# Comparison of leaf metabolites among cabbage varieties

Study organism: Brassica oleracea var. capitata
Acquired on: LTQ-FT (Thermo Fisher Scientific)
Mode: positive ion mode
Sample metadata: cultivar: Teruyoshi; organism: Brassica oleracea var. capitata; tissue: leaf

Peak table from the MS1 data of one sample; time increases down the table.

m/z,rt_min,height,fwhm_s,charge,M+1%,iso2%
1104.707,50.86,8.8e3,15,-,-,-
810.455,50.86,8.0e3,38,-,-,-
539.621,50.89,1.4e4,18,-,-,-
1107.676,50.89,1.3e4,27,-,-,-
852.250,50.89,1.0e4,18,-,-,-
1139.692,50.89,9.6e3,14,-,-,-
1044.658,50.89,9.4e3,15,-,-,-
930.615,50.92,1.6e4,23,-,-,-
705.448,50.95,8.6e3,13,-,-,-
1200.764,50.98,1.4e4,27,-,-,-
1123.793,50.98,1.3e4,47,-,-,-
1359.810,50.98,1.2e4,23,-,-,-
768.582,50.98,6.9e3,22,-,-,-
309.997,51.01,2.7e4,16,-,-,-
589.482,51.01,2.3e4,23,-,-,-
430.371,51.01,2.2e4,25,-,-,-
419.315,51.01,1.5e4,25,-,-,-
1287.173,51.01,1.3e4,31,-,-,-
758.570,51.01,1.3e4,14,-,-,-
729.371,51.01,9.2e3,23,-,-,-
307.994,51.01,6.9e3,9,-,-,-
738.480,51.04,1.8e4,16,-,-,-
768.526,51.04,1.4e4,29,-,-,-
378.018,51.04,1.4e4,20,-,-,-
667.607,51.04,1.4e4,27,-,-,-
379.047,51.04,6.4e3,23,-,-,-
726.344,51.07,2.7e4,31,-,-,-
768.547,51.07,1.8e4,27,-,-,-
1085.692,51.07,1.3e4,32,-,-,-
631.397,51.07,1.0e4,43,-,-,-
1102.612,51.07,6.9e3,42,-,-,-
628.208,51.07,6.9e3,11,-,-,-
382.029,51.10,3.9e4,78,-,-,-
773.518,51.10,2.3e4,20,1,48,-
658.510,51.10,1.8e4,61,-,-,-
590.486,51.10,1.3e4,22,-,-,-
702.535,51.10,1.2e4,13,-,-,-
625.275,51.13,2.1e4,96,-,-,-
732.480,51.13,1.2e4,27,-,-,-
751.536,51.13,9.9e3,23,-,-,-
376.021,51.16,1.9e4,12,-,-,-
818.413,51.16,1.7e4,29,2,84,-
1219.778,51.16,1.6e4,41,-,-,-
1060.682,51.16,1.3e4,38,-,-,-
609.302,51.19,3.3e4,131,-,-,-
1140.619,51.19,1.4e4,13,-,-,-
1368.383,51.19,1.4e4,18,-,-,-
998.289,51.19,1.3e4,18,-,-,-
1083.688,51.22,3.9e4,192,-,-,-
378.018,51.22,1.2e4,13,-,-,-
308.000,51.25,3.8e4,22,-,-,-
336.326,51.25,2.1e4,16,-,-,-
223.536,51.25,1.1e4,20,-,-,-
1139.618,51.25,1.1e4,18,-,-,-
769.546,51.25,5.4e3,11,-,-,-
1139.572,51.28,1.6e4,23,-,-,-
1133.743,51.28,1.6e4,33,-,-,-
612.290,51.28,1.1e4,36,-,-,-
537.149,51.28,1.0e4,14,-,-,-
1101.765,51.28,9.8e3,9,-,-,-
309.997,51.31,3.1e4,23,-,-,-
1084.691,51.31,2.9e4,119,-,-,-
1101.611,51.31,1.5e4,27,-,-,-
1271.729,51.31,1.1e4,22,-,-,-
925.271,51.31,1.1e4,34,-,-,-
1139.731,51.31,8.6e3,20,-,-,-
1119.768,51.34,1.0e4,15,-,-,-
1123.505,51.34,8.6e3,36,-,-,-
1118.793,51.34,7.6e3,22,-,-,-
732.593,51.37,3.4e4,27,1,48,-
754.545,51.37,3.0e4,43,-,-,-
732.501,51.37,2.0e4,18,1,48,-
570.509,51.37,1.1e4,24,-,-,-
1142.660,51.43,1.9e4,174,-,-,-
610.273,51.43,1.4e4,13,-,-,-
728.328,51.43,8.2e3,16,-,-,-
1118.764,51.43,8.1e3,13,-,-,-
1177.196,51.46,2.9e4,33,-,-,-
1119.794,51.49,8.0e3,15,-,-,-
1340.837,51.52,3.6e4,36,1,92,-
609.269,51.52,3.6e4,29,-,-,-
366.272,51.52,3.0e4,24,-,-,-
1177.699,51.52,1.8e4,16,-,-,-
735.572,51.52,1.3e4,15,-,-,-
1065.577,51.52,6.2e3,18,-,-,-
924.272,51.55,1.5e4,40,-,-,-
755.548,51.55,1.4e4,34,-,-,-
311.995,51.55,1.4e4,57,-,-,-
1140.699,51.55,9.8e3,29,-,-,-
1017.498,51.55,9.0e3,9,-,-,-
309.991,51.55,8.3e3,22,-,-,-
614.484,51.58,1.5e4,51,-,-,-
732.488,51.58,1.1e4,34,-,-,-
430.371,51.58,1.1e4,11,-,-,-
1176.194,51.61,3.0e4,31,2,133,-
1100.714,51.61,2.9e4,114,-,-,-
1121.730,51.61,1.4e4,24,-,-,-
734.533,51.61,1.1e4,31,-,-,-
1102.771,51.64,7.6e3,27,-,-,-
382.029,51.67,3.7e4,18,-,-,-
1102.635,51.67,7.0e3,20,-,-,-
359.747,51.70,1.1e4,9,-,-,-
1028.517,51.70,9.4e3,11,-,-,-
1016.498,51.73,1.9e4,117,-,-,-
610.306,51.73,1.3e4,15,-,-,-
381.027,51.73,7.1e3,25,-,-,-
309.997,51.76,3.9e4,24,1,21,-
359.743,51.76,1.3e4,43,-,-,-
811.376,51.76,1.1e4,47,-,-,-
391.284,51.79,3.9e4,7,-,-,-
1370.383,51.79,2.8e4,109,-,-,-
570.458,51.79,2.3e4,45,-,-,-
609.238,51.79,1.9e4,53,-,-,-
641.271,51.79,1.7e4,62,-,-,-
1123.506,51.79,1.6e4,24,-,-,-
1253.533,51.79,1.4e4,14,-,-,-
727.348,51.79,1.3e4,33,-,-,-
810.939,51.79,1.2e4,54,-,-,-
666.603,51.82,3.5e4,69,-,-,-
380.038,51.82,3.0e4,11,-,-,-
828.657,51.82,2.1e4,31,1,47,-
625.276,51.85,2.3e4,68,-,-,-
608.268,51.85,1.3e4,62,-,-,-
382.036,51.85,8.4e3,38,-,-,-
643.588,51.88,3.8e4,76,1,56,-
378.018,51.88,2.4e4,10,-,-,-
818.414,51.88,1.8e4,57,2,50,-
377.046,51.88,1.6e4,34,-,-,-
1124.538,51.91,2.3e4,54,-,-,-
617.514,51.91,2.2e4,22,-,-,-
801.549,51.91,2.1e4,26,1,62,-
235.174,51.91,1.6e4,58,-,-,-
810.437,51.91,1.3e4,59,-,-,-
1123.826,51.91,1.0e4,41,-,-,-
526.431,51.94,1.6e4,48,-,-,-
539.618,51.94,1.5e4,24,-,-,-
796.578,51.94,9.9e3,15,-,-,-
381.029,51.94,7.8e3,27,-,-,-
925.272,51.97,1.2e4,52,-,-,-
527.435,51.97,1.2e4,8,-,-,-
628.170,51.97,8.4e3,79,-,-,-
380.014,51.97,6.8e3,12,-,-,-
309.998,52.00,3.8e4,17,-,-,-
1123.535,52.00,3.5e4,63,-,-,-
999.560,52.00,3.4e4,27,1,61,-
378.018,52.00,2.1e4,10,-,-,-
555.175,52.00,1.8e4,102,-,-,-
1139.574,52.00,1.6e4,79,-,-,-
1118.654,52.00,1.6e4,90,-,-,-
430.371,52.00,1.4e4,24,-,-,-
1443.408,52.00,9.7e3,19,-,-,-
1101.767,52.00,8.8e3,33,-,-,-
378.010,52.00,5.1e3,19,-,-,-
1125.612,52.02,2.8e4,251,-,-,-
541.282,52.02,1.6e4,7,-,-,-
430.371,52.02,1.6e4,31,-,-,-
1286.171,52.02,1.4e4,52,1,104,-
1017.499,52.02,1.4e4,20,-,-,-
391.290,52.02,1.1e4,14,-,-,-
625.458,52.02,7.1e3,19,-,-,-
1124.757,52.05,3.5e4,277,-,-,-
1125.542,52.05,1.4e4,33,-,-,-
391.274,52.05,1.1e4,22,-,-,-
609.314,52.05,9.6e3,8,-,-,-
1015.500,52.08,3.0e4,146,-,-,-
493.117,52.08,2.7e4,67,-,-,-
657.266,52.08,9.2e3,12,-,-,-
956.662,52.08,7.0e3,12,-,-,-
482.405,52.11,1.8e4,31,-,-,-
266.232,52.11,1.8e4,46,-,-,-
1123.793,52.11,1.6e4,60,-,-,-
1126.626,52.11,1.1e4,14,-,-,-
796.551,52.11,8.2e3,28,-,-,-
727.303,52.11,6.5e3,22,-,-,-
810.957,52.11,5.5e3,27,-,-,-
851.253,52.14,1.7e4,58,-,-,-
376.051,52.14,1.1e4,56,-,-,-
1221.348,52.14,9.9e3,36,-,-,-
1085.696,52.14,8.0e3,15,-,-,-
776.233,52.17,2.4e4,99,1,50,-
1139.619,52.17,1.5e4,14,-,-,-
956.572,52.17,1.3e4,27,1,58,-
1383.400,52.17,1.1e4,14,-,-,-
309.997,52.19,3.1e4,9,-,-,-
1371.382,52.19,2.0e4,87,-,-,-
644.591,52.19,1.5e4,39,-,-,-
377.047,52.19,1.3e4,15,-,-,-
1121.724,52.19,9.3e3,21,-,-,-
377.025,52.19,6.6e3,10,-,-,-
1280.217,52.25,1.5e4,28,2,84,-
970.646,52.25,1.3e4,9,-,-,-
777.553,52.25,1.2e4,19,-,-,-
1014.499,52.28,3.7e4,153,-,-,-
1368.384,52.28,1.8e4,69,1,135,-
311.995,52.28,1.1e4,31,-,-,-
1139.733,52.28,8.2e3,43,-,-,-
1385.399,52.31,9.8e3,9,-,-,-
223.535,52.34,1.0e4,31,-,-,-
469.400,52.34,9.7e3,10,-,-,-
1106.671,52.37,4.0e4,192,1,43,-
1060.683,52.37,1.1e4,23,-,-,-
1254.536,52.37,9.4e3,12,-,-,-
1120.770,52.37,8.1e3,12,-,-,-
570.457,52.37,6.5e3,10,-,-,-
375.893,52.37,5.6e3,14,-,-,-
380.041,52.40,2.4e4,52,-,-,-
842.715,52.40,8.6e3,26,-,-,-
377.968,52.40,6.7e3,10,-,-,-
376.012,52.40,6.6e3,24,-,-,-
667.607,52.43,1.3e4,101,-,-,-
1232.250,52.43,1.1e4,10,-,-,-
269.809,52.43,1.1e4,7,-,-,-
1043.656,52.43,9.6e3,23,-,-,-
729.369,52.43,9.2e3,17,-,-,-
378.048,52.43,8.4e3,10,-,-,-
308.000,52.46,4.1e4,14,-,-,-
378.019,52.46,1.8e4,12,-,-,-
1288.168,52.46,7.0e3,7,-,-,-
539.619,52.48,1.5e4,17,-,-,-
223.538,52.48,1.1e4,22,-,-,-
1101.611,52.48,9.0e3,26,-,-,-
842.653,52.51,2.3e4,19,-,-,-
1036.428,52.51,1.8e4,12,-,-,-
843.698,52.51,9.3e3,24,-,-,-
609.270,52.54,3.3e4,27,-,-,-
1383.401,52.54,1.6e4,17,-,-,-
237.187,52.54,8.0e3,13,-,-,-
378.053,52.54,7.8e3,34,-,-,-
864.655,52.57,3.6e4,73,1,56,-
1450.948,52.57,1.6e4,26,1,83,-
497.111,52.57,1.0e4,36,-,-,-
308.000,52.60,3.7e4,13,-,-,-
843.657,52.60,1.5e4,21,-,-,-
777.233,52.60,1.3e4,19,-,-,-
1133.743,52.60,1.2e4,65,-,-,-
843.629,52.60,1.2e4,77,-,-,-
1126.617,52.60,1.0e4,29,-,-,-
818.914,52.60,8.3e3,27,-,-,-
379.048,52.60,6.6e3,52,-,-,-
1121.642,52.62,2.5e4,16,1,65,-
842.714,52.62,1.1e4,14,-,-,-
616.502,52.65,2.9e4,27,-,-,-
842.696,52.65,1.6e4,44,-,-,-
376.021,52.65,1.5e4,16,-,-,-
808.595,52.65,1.3e4,16,-,-,-
1384.398,52.65,1.2e4,17,-,-,-
1124.514,52.65,7.4e3,12,-,-,-
235.165,52.68,2.4e4,15,-,-,-
235.186,52.68,1.3e4,38,-,-,-
810.940,52.68,1.0e4,24,-,-,-
799.490,52.68,9.7e3,29,-,-,-
1139.579,52.70,1.9e4,52,-,-,-
794.537,52.70,1.4e4,31,1,70,-
1028.515,52.70,1.3e4,21,-,-,-
716.229,52.70,1.2e4,24,-,-,-
537.150,52.70,8.4e3,12,-,-,-
842.626,52.73,2.7e4,58,-,-,-
608.307,52.73,1.5e4,24,-,-,-
359.751,52.73,1.4e4,14,-,-,-
1198.686,52.73,1.2e4,12,-,-,-
1385.825,52.75,2.8e4,26,1,69,-
794.561,52.75,2.0e4,21,1,71,-
815.508,52.75,1.6e4,29,-,-,-
1382.398,52.75,1.2e4,31,-,-,-
1121.736,52.75,8.1e3,19,-,-,-
724.371,52.78,2.2e4,27,-,-,-
1215.568,52.78,1.3e4,19,-,-,-
1139.695,52.78,1.2e4,22,1,89,-
235.165,52.80,3.0e4,11,-,-,-
430.371,52.80,2.1e4,17,-,-,-
1384.398,52.80,1.2e4,25,-,-,-
1124.796,52.83,1.2e4,80,-,-,-
1140.590,52.83,1.0e4,16,-,-,-
702.214,52.86,4.1e4,210,-,-,-
1372.382,52.86,1.4e4,117,-,-,-
1199.192,52.86,8.5e3,11,-,-,-
376.021,52.88,2.2e4,26,-,-,-
1127.693,52.91,1.6e4,74,-,-,-
704.210,52.91,1.3e4,113,-,-,-
873.713,52.91,7.5e3,8,-,-,-
223.537,52.94,1.1e4,17,-,-,-
377.037,52.97,2.1e4,28,-,-,-
1295.363,52.97,1.1e4,8,-,-,-
830.671,52.97,1.0e4,8,-,-,-
811.378,52.97,9.6e3,47,-,-,-
1124.511,52.99,8.3e3,14,-,-,-
309.004,52.99,6.3e3,13,-,-,-
1139.569,53.02,1.5e4,34,-,-,-
1029.515,53.02,1.4e4,15,-,-,-
1037.425,53.02,1.3e4,19,-,-,-
880.630,53.02,1.2e4,8,-,-,-
1139.618,53.02,1.2e4,11,-,-,-
469.354,53.05,2.3e4,53,-,-,-
703.213,53.05,1.9e4,141,-,-,-
1382.400,53.05,1.2e4,14,-,-,-
1222.344,53.05,9.6e3,16,-,-,-
644.591,53.07,1.6e4,48,-,-,-
628.170,53.07,6.4e3,19,-,-,-
570.458,53.10,8.5e3,11,-,-,-
311.995,53.12,1.2e4,6,-,-,-
727.304,53.12,7.7e3,24,-,-,-
494.120,53.15,8.6e3,59,-,-,-
609.315,53.15,7.8e3,19,-,-,-
381.026,53.15,7.5e3,28,-,-,-
308.000,53.18,3.7e4,27,-,-,-
430.371,53.18,2.4e4,21,-,-,-
556.173,53.18,1.3e4,29,-,-,-
1123.825,53.18,7.6e3,26,-,-,-
1101.629,53.18,7.6e3,11,-,-,-
555.175,53.20,1.5e4,54,-,-,-
497.111,53.20,1.4e4,18,-,-,-
609.237,53.20,1.1e4,29,-,-,-
925.273,53.23,1.3e4,19,-,-,-
1123.460,53.23,8.9e3,27,-,-,-
610.307,53.23,8.9e3,34,-,-,-
727.329,53.26,3.2e4,173,-,-,-
716.230,53.26,1.3e4,9,-,-,-
1101.769,53.26,5.6e3,8,-,-,-
309.997,53.28,3.1e4,22,-,-,-
816.640,53.28,1.7e4,43,-,-,-
1140.578,53.28,1.6e4,29,-,-,-
810.958,53.28,7.6e3,31,-,-,-
810.454,53.28,4.6e3,8,-,-,-
796.594,53.31,1.2e4,34,-,-,-
430.371,53.34,2.5e4,45,-,-,-
1036.429,53.34,1.6e4,75,1,77,-
816.613,53.34,1.3e4,34,-,-,-
223.537,53.36,1.8e4,15,-,-,-
1101.615,53.36,1.1e4,16,-,-,-
352.259,53.36,9.3e3,18,-,-,-
381.027,53.36,8.4e3,16,-,-,-
1139.615,53.39,1.2e4,15,-,-,-
1121.735,53.39,9.8e3,24,-,-,-
378.018,53.42,1.3e4,8,-,-,-
1060.684,53.42,1.1e4,11,-,-,-
236.168,53.42,8.1e3,40,-,-,-
308.001,53.45,3.6e4,18,-,-,-
584.473,53.45,1.3e4,22,-,-,-
925.271,53.45,1.0e4,21,-,-,-
493.117,53.50,4.1e4,116,-,-,-
742.355,53.50,1.3e4,26,-,-,-
1382.396,53.50,9.9e3,24,-,-,-
311.995,53.50,9.8e3,48,-,-,-
1140.700,53.50,8.9e3,55,-,-,-
493.101,53.50,6.0e3,15,-,-,-
810.456,53.50,5.8e3,10,-,-,-
726.391,53.53,3.2e4,175,-,-,-
1221.346,53.53,1.1e4,22,-,-,-
1043.659,53.53,7.4e3,6,-,-,-
1035.429,53.55,1.9e4,72,-,-,-
1107.708,53.55,9.8e3,11,-,-,-
726.300,53.58,2.6e4,35,1,32,-
376.021,53.58,2.1e4,18,-,-,-
838.638,53.58,2.0e4,66,-,-,-
397.383,53.58,1.7e4,38,-,-,-
378.018,53.58,1.6e4,11,-,-,-
1119.767,53.58,7.8e3,16,-,-,-
1124.512,53.58,6.6e3,29,-,-,-
1222.346,53.61,1.2e4,24,-,-,-
1101.634,53.61,8.8e3,16,-,-,-
309.998,53.63,2.1e4,16,-,-,-
235.186,53.63,1.1e4,29,-,-,-
1028.516,53.63,1.0e4,40,-,-,-
644.592,53.66,1.9e4,50,-,-,-
641.270,53.66,1.3e4,86,-,-,-
870.705,53.66,1.1e4,18,-,-,-
1139.729,53.66,9.7e3,74,-,-,-
728.331,53.66,8.4e3,89,-,-,-
1118.764,53.66,7.3e3,18,-,-,-
1384.399,53.69,1.5e4,16,-,-,-
237.187,53.69,6.8e3,24,-,-,-
382.037,53.69,6.6e3,26,-,-,-
703.214,53.72,1.4e4,16,-,-,-
810.939,53.72,1.1e4,47,2,75,-
696.349,53.72,6.9e3,19,-,-,-
381.035,53.77,4.2e4,11,-,-,-
824.553,53.77,2.6e4,19,1,79,-
852.249,53.77,1.1e4,19,-,-,-
609.314,53.77,6.1e3,8,-,-,-
812.423,53.79,1.1e4,13,-,-,-
727.395,53.82,1.5e4,63,-,-,-
818.915,53.82,1.5e4,22,2,60,-
829.508,53.82,1.3e4,13,-,-,-
1123.460,53.82,4.5e3,19,-,-,-
1383.402,53.85,8.7e3,13,-,-,-
828.655,53.85,7.8e3,21,-,-,-
1043.657,53.85,7.8e3,13,-,-,-
1101.633,53.87,9.1e3,6,-,-,-
378.018,53.90,1.5e4,8,-,-,-
628.499,53.90,1.5e4,22,-,-,-
609.238,53.90,1.3e4,39,-,-,-
704.210,53.90,7.1e3,16,-,-,-
308.000,53.93,3.2e4,14,-,-,-
810.341,53.93,7.9e3,35,-,-,-
1123.508,53.96,1.3e4,56,-,-,-
1495.769,53.98,1.8e4,22,-,-,-
359.753,53.98,9.9e3,13,-,-,-
1146.325,53.98,8.5e3,11,-,-,-
496.421,54.01,1.4e4,8,-,-,-
1133.743,54.01,9.2e3,26,-,-,-
